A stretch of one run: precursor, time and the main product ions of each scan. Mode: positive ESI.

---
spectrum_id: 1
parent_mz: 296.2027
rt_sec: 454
mass_to_charge: [100.993, 119.007, 137.015, 139.056, 145.024, 148.061, 161.070, 163.032, 181.046, 183.086, 189.050, 205.099, 207.062, 225.074, 233.077, 251.089, 252.092, 259.098, 274.189, 277.106, 278.111, 296.203]
RelativeIntensity: [53, 67, 69, 91, 80, 72, 295, 234, 159, 200, 120, 347, 469, 104, 265, 538, 68, 47, 163, 480, 75, 1000]

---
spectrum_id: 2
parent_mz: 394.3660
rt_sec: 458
mass_to_charge: [85.105, 89.064, 107.071, 107.091, 131.088, 133.089, 139.058, 148.058, 151.102, 157.108, 159.124, 195.130, 230.162, 251.089, 377.341, 391.776, 392.278]
RelativeIntensity: [167, 568, 156, 106, 77, 1000, 81, 76, 425, 78, 141, 858, 172, 100, 135, 190, 96]

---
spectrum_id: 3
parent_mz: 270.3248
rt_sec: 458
mass_to_charge: [71.090, 85.104, 163.036, 183.083, 207.063, 251.088, 270.325]
RelativeIntensity: [56, 119, 51, 75, 85, 84, 1000]

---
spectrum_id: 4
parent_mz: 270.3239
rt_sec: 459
mass_to_charge: [66.948, 71.090, 85.106, 145.021, 161.068, 163.037, 183.083, 251.084, 270.324]
RelativeIntensity: [58, 66, 135, 80, 92, 52, 79, 73, 1000]

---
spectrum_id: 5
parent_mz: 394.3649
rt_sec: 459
mass_to_charge: [85.103, 89.063, 133.090, 151.102, 157.106, 177.114, 195.129, 196.133, 230.161, 377.343]
RelativeIntensity: [141, 743, 1000, 292, 236, 284, 706, 105, 206, 191]

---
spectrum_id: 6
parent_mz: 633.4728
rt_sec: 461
mass_to_charge: [630.251, 631.457, 633.473]
RelativeIntensity: [5, 30, 1000]

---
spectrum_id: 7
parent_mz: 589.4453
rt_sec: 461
mass_to_charge: [409.360, 587.429, 589.445]
RelativeIntensity: [8, 34, 1000]

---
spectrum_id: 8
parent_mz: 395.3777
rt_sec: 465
mass_to_charge: [81.073, 95.088, 105.073, 107.088, 109.104, 119.090, 123.120, 131.089, 133.104, 135.119, 145.105, 147.121, 149.136, 157.105, 159.121, 160.125, 161.137, 173.136, 185.137, 199.152, 213.170, 395.377]
RelativeIntensity: [197, 212, 198, 159, 179, 160, 148, 282, 465, 142, 1000, 581, 162, 246, 650, 146, 159, 235, 142, 196, 169, 647]

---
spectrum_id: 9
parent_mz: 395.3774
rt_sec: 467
mass_to_charge: [81.073, 95.088, 105.072, 107.088, 109.104, 117.073, 119.089, 121.105, 123.120, 131.089, 133.104, 145.105, 147.120, 149.135, 157.104, 159.121, 160.125, 161.136, 173.137, 199.153, 213.169, 395.378]
RelativeIntensity: [142, 245, 246, 192, 320, 181, 286, 191, 145, 274, 492, 1000, 492, 165, 333, 834, 139, 214, 255, 246, 192, 833]

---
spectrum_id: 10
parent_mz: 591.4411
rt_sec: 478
mass_to_charge: [411.372, 412.376, 413.380, 429.384, 589.443, 591.448]
RelativeIntensity: [1000, 321, 50, 38, 553, 41]

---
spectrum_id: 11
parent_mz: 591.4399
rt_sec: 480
mass_to_charge: [393.361, 411.373, 412.376, 413.380, 429.384, 589.444, 591.449]
RelativeIntensity: [27, 1000, 327, 51, 34, 856, 66]

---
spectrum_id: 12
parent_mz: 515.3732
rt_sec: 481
mass_to_charge: [397.289, 399.298, 439.297, 457.342, 477.344, 512.356, 513.284, 513.374, 515.370]
RelativeIntensity: [57, 21, 17, 18, 44, 19, 16, 118, 1000]

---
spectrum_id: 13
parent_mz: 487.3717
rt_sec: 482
mass_to_charge: [149.057, 449.320, 485.358, 487.373]
RelativeIntensity: [12, 19, 200, 1000]

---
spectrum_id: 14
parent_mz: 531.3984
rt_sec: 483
mass_to_charge: [115.078, 121.066, 313.216, 319.234, 397.284, 431.276, 528.315, 529.296, 529.381, 531.399]
RelativeIntensity: [13, 11, 11, 19, 20, 12, 13, 16, 296, 1000]

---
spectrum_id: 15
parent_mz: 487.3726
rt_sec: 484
mass_to_charge: [105.037, 449.313, 450.319, 485.356, 487.372]
RelativeIntensity: [12, 36, 13, 262, 1000]

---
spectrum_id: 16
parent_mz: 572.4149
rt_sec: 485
mass_to_charge: [89.062, 117.094, 121.064, 133.090, 157.110, 175.135, 261.115, 262.116, 337.113, 338.115, 365.142, 371.242, 389.260, 429.298, 447.300, 487.325, 505.347, 563.397, 569.417, 569.871, 570.383, 570.424]
RelativeIntensity: [121, 230, 79, 170, 80, 139, 585, 91, 1000, 145, 233, 127, 163, 107, 93, 83, 86, 84, 292, 153, 103, 122]

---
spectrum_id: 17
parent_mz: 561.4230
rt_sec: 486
mass_to_charge: [89.061, 99.083, 117.096, 157.125, 301.117, 325.203, 375.206, 410.261, 558.366, 558.417, 559.258, 559.298, 559.398]
RelativeIntensity: [32, 32, 104, 35, 28, 39, 22, 33, 24, 38, 25, 26, 1000]

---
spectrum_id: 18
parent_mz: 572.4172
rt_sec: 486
mass_to_charge: [89.061, 117.094, 133.090, 175.137, 177.116, 233.177, 255.160, 261.116, 313.205, 337.112, 338.112, 365.144, 389.268, 447.299, 505.339, 506.345, 563.393, 569.387, 569.418, 570.379, 570.427, 572.416]
RelativeIntensity: [105, 384, 158, 269, 99, 129, 104, 589, 144, 1000, 137, 279, 181, 230, 124, 83, 86, 334, 389, 115, 216, 108]

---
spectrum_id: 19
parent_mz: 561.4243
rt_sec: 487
mass_to_charge: [87.047, 99.085, 115.077, 117.094, 137.110, 157.127, 175.137, 233.181, 325.202, 410.273, 558.364, 558.413, 559.399]
RelativeIntensity: [39, 41, 47, 138, 31, 28, 78, 65, 35, 25, 25, 40, 1000]

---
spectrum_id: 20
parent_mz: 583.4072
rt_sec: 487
mass_to_charge: [117.094, 133.090, 149.062, 175.137, 267.057, 267.164, 313.242, 337.113, 365.149, 432.282, 505.349, 580.392, 580.892, 581.301, 581.333, 581.375, 583.406]
RelativeIntensity: [10, 16, 9, 11, 7, 13, 8, 8, 8, 8, 7, 27, 9, 13, 12, 15, 1000]

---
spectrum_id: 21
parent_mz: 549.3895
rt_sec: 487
mass_to_charge: [337.113, 338.110, 381.195, 545.424, 546.420, 546.874, 547.375, 547.419, 549.390]
RelativeIntensity: [105, 15, 19, 12, 200, 14, 81, 83, 1000]

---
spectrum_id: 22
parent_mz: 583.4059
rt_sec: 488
mass_to_charge: [117.095, 125.002, 133.089, 177.116, 213.176, 267.164, 313.210, 337.114, 389.252, 429.293, 447.294, 463.217, 505.347, 580.345, 580.394, 580.902, 581.213, 581.312, 581.408, 583.406]
RelativeIntensity: [16, 6, 16, 8, 6, 9, 11, 14, 7, 7, 6, 5, 5, 8, 22, 13, 5, 9, 20, 1000]

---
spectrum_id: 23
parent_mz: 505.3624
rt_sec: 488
mass_to_charge: [127.043, 337.177, 377.198, 433.204, 501.397, 502.391, 503.355, 503.391, 505.362]
RelativeIntensity: [14, 19, 15, 20, 16, 186, 38, 92, 1000]

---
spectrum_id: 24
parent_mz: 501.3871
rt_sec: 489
mass_to_charge: [223.026, 261.116, 385.157, 386.154, 433.202, 442.222, 443.225, 498.288, 498.372, 499.300, 499.388, 501.388]
RelativeIntensity: [11, 12, 14, 13, 12, 42, 13, 112, 39, 53, 380, 1000]

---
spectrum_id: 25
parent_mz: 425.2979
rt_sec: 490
mass_to_charge: [95.087, 123.120, 134.987, 145.104, 152.997, 162.986, 180.994, 425.295]
RelativeIntensity: [53, 37, 42, 38, 96, 75, 181, 1000]

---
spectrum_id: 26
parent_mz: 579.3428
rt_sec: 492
mass_to_charge: [152.998, 162.983, 180.994, 191.014, 199.005, 216.994, 219.010, 235.005, 237.057, 244.990, 263.001, 264.005, 275.072, 281.012, 291.071, 293.123, 319.066, 320.067, 375.129, 393.139, 449.203, 576.431]
RelativeIntensity: [61, 69, 464, 33, 93, 74, 68, 375, 83, 209, 1000, 101, 28, 48, 38, 40, 155, 29, 57, 64, 81, 51]

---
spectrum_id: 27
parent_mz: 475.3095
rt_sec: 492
mass_to_charge: [95.089, 105.040, 121.104, 135.119, 163.077, 199.027, 201.172, 251.052, 252.054, 307.116, 308.120, 363.181, 364.182, 365.187, 412.334, 419.240, 472.347, 472.381, 473.345]
RelativeIntensity: [56, 41, 55, 52, 50, 93, 63, 875, 159, 1000, 235, 865, 219, 43, 46, 60, 162, 164, 161]

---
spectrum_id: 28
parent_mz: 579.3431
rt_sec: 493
mass_to_charge: [152.998, 162.982, 180.993, 181.997, 191.013, 199.005, 216.993, 219.009, 235.005, 237.057, 244.990, 263.001, 264.003, 281.011, 291.069, 293.121, 319.066, 337.075, 375.128, 393.140, 449.204, 576.424]
RelativeIntensity: [64, 73, 440, 27, 26, 101, 71, 86, 345, 85, 202, 1000, 97, 38, 44, 35, 133, 35, 50, 52, 66, 28]

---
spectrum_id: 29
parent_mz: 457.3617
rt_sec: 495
mass_to_charge: [125.026, 127.040, 135.124, 145.103, 149.064, 149.132, 151.010, 153.022, 169.018, 171.122, 181.018, 197.012, 199.028, 200.029, 217.040, 273.104, 437.347, 454.348, 455.343, 457.362]
RelativeIntensity: [40, 42, 34, 30, 35, 47, 29, 77, 35, 39, 28, 28, 355, 32, 46, 33, 33, 27, 52, 1000]

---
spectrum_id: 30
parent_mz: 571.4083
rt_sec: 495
mass_to_charge: [85.102, 115.077, 117.096, 133.091, 175.135, 177.119, 233.087, 261.114, 313.210, 337.062, 337.110, 365.147, 371.244, 387.244, 445.287, 447.295, 503.323, 505.344, 561.383, 563.385, 568.398, 569.414]
RelativeIntensity: [92, 864, 102, 132, 111, 111, 88, 341, 81, 89, 611, 315, 127, 221, 110, 89, 131, 146, 131, 83, 94, 1000]

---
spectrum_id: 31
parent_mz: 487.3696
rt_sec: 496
mass_to_charge: [135.116, 147.123, 484.396, 485.355, 487.373]
RelativeIntensity: [24, 22, 51, 393, 1000]

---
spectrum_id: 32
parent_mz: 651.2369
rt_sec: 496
mass_to_charge: [337.112, 338.115, 339.116, 489.358, 649.452]
RelativeIntensity: [1000, 220, 23, 21, 26]

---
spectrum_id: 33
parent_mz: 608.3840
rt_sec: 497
mass_to_charge: [89.063, 133.087, 215.134, 267.166, 279.065, 323.093, 339.248, 357.265, 383.286, 393.361, 401.299, 411.148, 411.368, 445.325, 481.265, 489.347, 533.385, 551.307, 605.349, 605.431, 605.465, 608.383]
RelativeIntensity: [46, 59, 45, 43, 40, 54, 35, 80, 33, 37, 106, 33, 60, 42, 37, 51, 50, 35, 48, 56, 48, 1000]

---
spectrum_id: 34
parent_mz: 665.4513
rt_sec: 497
mass_to_charge: [107.077, 136.064, 283.266, 325.205, 337.116, 365.138, 367.117, 383.284, 445.322, 446.330, 447.326, 507.292, 525.292, 662.432, 662.505, 663.296, 663.401, 663.480, 663.903, 665.451]
RelativeIntensity: [20, 64, 24, 19, 26, 33, 91, 20, 195, 74, 23, 18, 88, 38, 35, 25, 580, 670, 307, 1000]

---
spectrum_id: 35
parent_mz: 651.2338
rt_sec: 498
mass_to_charge: [281.144, 337.112, 338.116, 445.323, 489.350, 648.488]
RelativeIntensity: [24, 1000, 199, 23, 21, 38]

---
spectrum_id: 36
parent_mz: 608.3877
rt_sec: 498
mass_to_charge: [85.104, 133.090, 169.028, 175.133, 257.085, 283.273, 323.092, 337.121, 339.261, 357.267, 367.114, 383.284, 401.296, 411.147, 411.368, 445.320, 446.335, 455.168, 577.400, 605.338, 605.416, 608.386]
RelativeIntensity: [32, 44, 38, 37, 36, 36, 72, 29, 33, 84, 58, 30, 97, 43, 63, 68, 42, 31, 46, 74, 83, 1000]

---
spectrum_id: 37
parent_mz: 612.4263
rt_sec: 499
mass_to_charge: [117.096, 133.088, 157.101, 175.137, 179.069, 269.144, 283.267, 284.271, 315.104, 323.090, 331.217, 389.176, 401.295, 445.320, 447.302, 531.235, 608.385, 608.885, 609.393, 609.921, 610.420, 612.427]
RelativeIntensity: [14, 14, 8, 14, 7, 21, 24, 8, 12, 11, 8, 8, 12, 11, 8, 9, 9, 59, 101, 31, 24, 1000]

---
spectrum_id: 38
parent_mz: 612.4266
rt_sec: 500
mass_to_charge: [117.094, 124.999, 133.092, 209.057, 259.040, 267.161, 269.147, 283.266, 284.276, 306.171, 313.210, 389.258, 411.372, 417.246, 445.323, 561.247, 608.889, 609.388, 609.918, 610.353, 610.412, 612.427]
RelativeIntensity: [10, 6, 7, 14, 7, 7, 7, 23, 6, 7, 9, 8, 7, 11, 8, 6, 61, 68, 41, 11, 16, 1000]

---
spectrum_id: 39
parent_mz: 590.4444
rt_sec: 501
mass_to_charge: [79.067, 87.049, 99.083, 108.089, 115.078, 117.092, 157.128, 175.136, 209.061, 379.219, 397.231, 411.369, 412.375, 533.218, 533.258, 586.875, 587.424, 587.871, 587.912, 588.377, 588.428, 590.448]
RelativeIntensity: [45, 44, 52, 71, 48, 164, 42, 136, 44, 73, 78, 116, 39, 41, 42, 125, 1000, 87, 82, 110, 437, 65]

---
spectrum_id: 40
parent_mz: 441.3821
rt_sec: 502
mass_to_charge: [95.086, 107.088, 109.104, 119.088, 121.102, 123.118, 133.105, 137.133, 149.135, 159.121, 161.138, 163.152, 175.152, 187.150, 205.201, 217.162, 231.212, 235.175, 405.356, 423.368, 438.508, 439.331]
RelativeIntensity: [603, 496, 882, 445, 812, 970, 981, 658, 952, 867, 1000, 419, 823, 698, 500, 496, 629, 423, 797, 834, 437, 647]

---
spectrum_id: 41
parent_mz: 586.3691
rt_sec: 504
mass_to_charge: [85.104, 117.093, 125.001, 133.090, 177.112, 323.091, 357.262, 367.116, 383.285, 401.297, 411.147, 445.321, 489.349, 533.374, 551.312, 559.391, 560.406, 577.404, 583.418, 583.902, 584.429, 586.369]
RelativeIntensity: [44, 70, 36, 35, 27, 70, 31, 88, 41, 107, 42, 105, 49, 51, 34, 33, 31, 55, 117, 53, 44, 1000]

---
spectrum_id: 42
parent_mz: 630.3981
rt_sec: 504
mass_to_charge: [89.061, 125.001, 133.087, 149.060, 169.031, 367.121, 401.293, 411.151, 445.321, 455.179, 471.338, 489.351, 499.208, 515.362, 533.372, 587.257, 603.426, 621.429, 627.363, 627.423, 628.425, 630.396]
RelativeIntensity: [37, 33, 30, 33, 31, 60, 29, 28, 46, 40, 32, 42, 29, 33, 61, 26, 35, 55, 32, 121, 72, 1000]

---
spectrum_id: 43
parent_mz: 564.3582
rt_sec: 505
mass_to_charge: [125.002, 133.089, 151.017, 169.029, 207.141, 283.271, 323.092, 357.268, 367.124, 383.284, 401.297, 411.150, 445.328, 455.175, 489.352, 507.285, 515.365, 533.375, 559.400, 561.417, 562.347, 564.355]
RelativeIntensity: [39, 64, 31, 33, 81, 36, 70, 42, 61, 39, 97, 36, 68, 51, 50, 32, 32, 45, 30, 70, 39, 1000]

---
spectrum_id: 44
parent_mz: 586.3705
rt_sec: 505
mass_to_charge: [117.094, 125.001, 169.031, 323.093, 357.270, 367.121, 383.281, 401.295, 411.150, 411.370, 427.313, 445.323, 446.327, 455.175, 489.350, 499.205, 533.373, 559.393, 577.404, 583.402, 584.404, 586.369]
RelativeIntensity: [30, 54, 35, 53, 39, 63, 31, 36, 54, 54, 30, 65, 31, 32, 79, 30, 37, 39, 52, 136, 103, 1000]

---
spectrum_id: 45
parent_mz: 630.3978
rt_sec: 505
mass_to_charge: [85.104, 89.062, 133.089, 169.029, 323.095, 367.119, 411.140, 455.175, 471.336, 489.349, 533.379, 534.378, 543.225, 559.393, 577.405, 578.408, 587.258, 621.431, 627.418, 627.936, 628.420, 630.397]
RelativeIntensity: [34, 42, 40, 35, 38, 56, 28, 41, 36, 77, 67, 32, 37, 47, 72, 32, 29, 66, 149, 37, 87, 1000]

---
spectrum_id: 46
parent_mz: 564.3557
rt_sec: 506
mass_to_charge: [125.002, 133.087, 169.029, 207.111, 207.137, 323.093, 357.265, 367.120, 401.294, 402.297, 411.150, 419.229, 445.323, 455.171, 489.350, 499.199, 533.375, 559.391, 561.388, 561.437, 562.380, 564.353]
RelativeIntensity: [49, 82, 58, 40, 63, 100, 61, 112, 124, 47, 49, 37, 103, 53, 87, 53, 46, 47, 44, 92, 66, 1000]

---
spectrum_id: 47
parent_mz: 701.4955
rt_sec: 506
mass_to_charge: [99.084, 125.002, 133.085, 141.166, 177.116, 184.077, 309.284, 337.113, 365.145, 625.356, 687.489, 697.945, 698.412, 699.396, 699.439, 699.487, 701.494]
RelativeIntensity: [8, 8, 8, 7, 7, 9, 15, 12, 17, 9, 9, 9, 14, 8, 10, 22, 1000]

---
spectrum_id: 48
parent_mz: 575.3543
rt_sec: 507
mass_to_charge: [125.003, 169.028, 235.001, 261.114, 279.063, 295.226, 337.109, 338.117, 357.268, 358.275, 365.152, 437.235, 438.237, 455.174, 543.232, 572.337, 572.380, 572.442, 572.836, 573.351, 573.418, 575.347]
RelativeIntensity: [91, 43, 45, 294, 64, 41, 426, 116, 516, 125, 75, 567, 75, 40, 36, 108, 55, 59, 105, 124, 109, 1000]

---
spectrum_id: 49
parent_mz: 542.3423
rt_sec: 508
mass_to_charge: [124.999, 133.086, 295.230, 323.092, 339.252, 357.271, 367.117, 383.283, 401.293, 427.306, 445.322, 455.172, 463.272, 471.343, 489.353, 499.199, 507.276, 533.384, 539.371, 540.366, 540.400, 542.343]
RelativeIntensity: [61, 46, 41, 151, 44, 60, 104, 47, 155, 38, 112, 46, 39, 49, 82, 61, 38, 93, 79, 102, 61, 1000]

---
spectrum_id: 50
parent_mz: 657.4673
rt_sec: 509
mass_to_charge: [133.093, 149.063, 169.028, 337.114, 339.121, 487.377, 503.309, 643.468, 654.401, 654.444, 655.371, 655.452, 657.468]
RelativeIntensity: [8, 8, 10, 12, 8, 8, 15, 9, 20, 24, 16, 36, 1000]

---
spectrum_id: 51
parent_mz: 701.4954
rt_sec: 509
mass_to_charge: [115.078, 133.093, 169.032, 233.180, 337.109, 365.137, 687.490, 697.930, 698.454, 698.516, 699.360, 699.447, 699.481, 701.494]
RelativeIntensity: [24, 21, 25, 19, 24, 41, 44, 27, 23, 25, 19, 57, 53, 1000]

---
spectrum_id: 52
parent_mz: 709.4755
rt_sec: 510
mass_to_charge: [108.088, 184.079, 323.094, 337.108, 365.144, 366.146, 367.120, 383.290, 401.300, 445.319, 446.325, 489.346, 507.282, 525.290, 569.314, 706.434, 706.479, 706.529, 707.430, 707.506, 707.930, 709.477]
RelativeIntensity: [25, 17, 41, 18, 370, 78, 81, 20, 27, 135, 46, 41, 28, 17, 19, 27, 15, 14, 275, 243, 157, 1000]

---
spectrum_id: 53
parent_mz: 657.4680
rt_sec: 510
mass_to_charge: [89.063, 125.003, 133.086, 169.030, 177.115, 503.308, 611.426, 643.467, 644.476, 653.871, 653.936, 654.425, 655.453, 657.468]
RelativeIntensity: [16, 22, 35, 23, 25, 27, 20, 24, 20, 18, 20, 37, 56, 1000]

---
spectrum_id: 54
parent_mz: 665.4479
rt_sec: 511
mass_to_charge: [323.093, 325.207, 339.256, 357.261, 365.145, 367.121, 383.272, 401.294, 402.302, 445.321, 446.323, 463.249, 481.259, 507.285, 525.289, 662.377, 662.464, 663.403, 663.476, 663.840, 663.902, 665.450]
RelativeIntensity: [101, 33, 19, 17, 33, 60, 17, 175, 55, 130, 52, 20, 30, 16, 62, 18, 25, 345, 348, 18, 167, 1000]

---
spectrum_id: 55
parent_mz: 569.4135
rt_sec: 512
mass_to_charge: [133.089, 287.154, 311.300, 368.349, 566.350, 566.413, 567.324, 567.414, 567.484, 567.865, 569.414]
RelativeIntensity: [16, 15, 12, 20, 20, 16, 14, 33, 13, 23, 1000]

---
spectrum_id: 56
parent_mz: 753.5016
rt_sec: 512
mass_to_charge: [323.089, 337.114, 367.120, 368.123, 383.274, 401.298, 411.147, 445.325, 446.329, 489.348, 490.341, 507.284, 533.376, 569.311, 570.486, 749.963, 750.461, 750.504, 751.462, 751.534, 751.960, 753.503]
RelativeIntensity: [18, 27, 76, 13, 17, 28, 25, 114, 48, 62, 14, 20, 28, 13, 16, 15, 14, 14, 53, 181, 36, 1000]

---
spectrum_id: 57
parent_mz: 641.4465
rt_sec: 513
mass_to_charge: [85.104, 89.061, 117.094, 125.003, 133.087, 169.030, 175.135, 305.159, 325.202, 331.219, 337.110, 389.260, 393.199, 447.302, 621.431, 637.911, 638.385, 638.882, 639.391, 639.440, 639.904, 641.446]
RelativeIntensity: [7, 7, 17, 8, 8, 8, 7, 8, 25, 8, 35, 9, 6, 12, 12, 8, 23, 8, 15, 19, 11, 1000]

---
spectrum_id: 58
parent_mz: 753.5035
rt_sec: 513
mass_to_charge: [323.093, 337.110, 367.122, 368.126, 383.284, 401.296, 411.147, 427.313, 445.241, 445.324, 446.324, 455.171, 489.348, 507.282, 508.282, 525.284, 533.380, 551.303, 751.473, 751.531, 751.957, 753.503]
RelativeIntensity: [16, 16, 64, 14, 34, 38, 41, 17, 15, 117, 20, 18, 37, 19, 16, 18, 13, 13, 52, 133, 44, 1000]

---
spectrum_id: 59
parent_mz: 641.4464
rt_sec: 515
mass_to_charge: [117.093, 125.002, 133.088, 175.137, 325.206, 326.203, 337.112, 389.253, 505.341, 637.900, 638.417, 638.448, 638.942, 639.335, 639.392, 639.466, 639.926, 641.446]
RelativeIntensity: [11, 10, 5, 8, 36, 5, 16, 8, 6, 6, 11, 10, 6, 6, 10, 10, 6, 1000]

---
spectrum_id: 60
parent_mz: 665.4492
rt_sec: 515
mass_to_charge: [279.066, 323.090, 325.197, 339.260, 357.268, 365.146, 367.114, 401.297, 402.297, 445.319, 463.246, 481.257, 507.277, 525.286, 662.419, 663.402, 663.476, 663.901, 665.448]
RelativeIntensity: [15, 101, 17, 29, 43, 21, 21, 156, 38, 59, 25, 11, 12, 43, 22, 183, 312, 140, 1000]

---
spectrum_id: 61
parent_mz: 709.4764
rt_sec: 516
mass_to_charge: [108.088, 117.095, 323.092, 339.259, 357.264, 365.144, 366.147, 367.121, 401.294, 402.301, 445.322, 463.250, 481.259, 489.346, 507.293, 569.317, 706.394, 706.465, 707.422, 707.504, 707.924, 709.476]
RelativeIntensity: [22, 16, 79, 19, 18, 319, 92, 66, 109, 28, 92, 27, 23, 18, 21, 18, 45, 20, 106, 192, 80, 1000]

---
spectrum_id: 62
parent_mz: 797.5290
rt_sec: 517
mass_to_charge: [133.087, 323.091, 337.110, 367.118, 383.288, 401.294, 411.148, 427.309, 445.325, 446.324, 471.339, 483.393, 484.389, 489.351, 507.276, 533.377, 551.297, 793.580, 794.490, 794.578, 795.558, 797.529]
RelativeIntensity: [14, 32, 10, 67, 9, 27, 26, 10, 57, 18, 9, 9, 9, 63, 16, 14, 19, 13, 11, 14, 78, 1000]

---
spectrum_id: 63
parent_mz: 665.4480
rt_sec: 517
mass_to_charge: [131.074, 136.065, 279.064, 323.090, 324.096, 337.113, 339.254, 357.268, 365.143, 367.120, 383.298, 401.295, 402.302, 403.306, 445.318, 446.324, 525.289, 526.280, 663.398, 663.479, 663.907, 665.448]
RelativeIntensity: [17, 16, 17, 92, 14, 16, 23, 47, 31, 32, 30, 200, 27, 17, 73, 31, 27, 15, 185, 285, 97, 1000]

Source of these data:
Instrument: maXis
Run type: blank
Method: C18 RP-UPLC maXis Impact positive mode
Accession: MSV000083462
